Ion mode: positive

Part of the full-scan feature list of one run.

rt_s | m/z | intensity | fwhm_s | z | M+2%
717 | 511.398 | 1.0e1 | 6 | - | -
717 | 139.993 | 4.9e1 | 31 | - | -
717 | 366.349 | 4.9e1 | 4 | - | -
717 | 445.323 | 3.4e1 | 10 | - | -
718 | 410.356 | 2.6e1 | 2 | - | -
718 | 337.290 | 2.1e1 | 4 | - | -
718 | 572.436 | 1.5e1 | 8 | - | -
718 | 425.378 | 1.2e1 | 4 | - | -
718 | 350.324 | 1.1e1 | 3 | - | -
718 | 117.963 | 1.1e1 | 5 | - | -
718 | 277.177 | 1.0e1 | 5 | - | -
718 | 380.344 | 5.5e1 | 11 | - | -
718 | 357.267 | 5.5e1 | 5 | - | -
718 | 401.295 | 4.8e1 | 17 | - | -
719 | 184.992 | 4.3e1 | 5 | - | -
719 | 433.264 | 1.6e1 | 5 | - | -
719 | 169.982 | 8.1e0 | 9 | - | -
719 | 528.424 | 2.5e1 | 7 | - | -
719 | 441.376 | 1.2e1 | 5 | - | -
720 | 101.071 | 1.6e1 | 6 | - | -
720 | 184.987 | 3.3e1 | 6 | - | -
721 | 130.970 | 2.0e1 | 9 | - | -
721 | 113.966 | 4.5e1 | 9 | - | -
721 | 454.305 | 3.1e1 | 3 | - | -
721 | 424.375 | 2.8e1 | 8 | - | -
722 | 243.887 | 1.9e1 | 4 | - | -
722 | 223.992 | 1.5e1 | 4 | - | -
723 | 445.320 | 2.7e1 | 3 | - | -
723 | 468.399 | 2.3e1 | 6 | - | -
723 | 110.023 | 3.2e1 | 3 | - | -
724 | 125.977 | 8.1e0 | 4 | - | -
724 | 158.967 | 5.4e1 | 12 | - | -
724 | 112.521 | 2.0e1 | 13 | - | -
725 | 415.306 | 2.3e1 | 7 | - | -
725 | 100.012 | 1.4e1 | 11 | - | -
725 | 114.972 | 9.1e0 | 5 | - | -
726 | 186.974 | 3.1e1 | 4 | - | -
726 | 145.958 | 2.0e1 | 5 | - | -
726 | 130.968 | 1.9e1 | 4 | - | -
726 | 142.995 | 1.3e1 | 8 | - | -
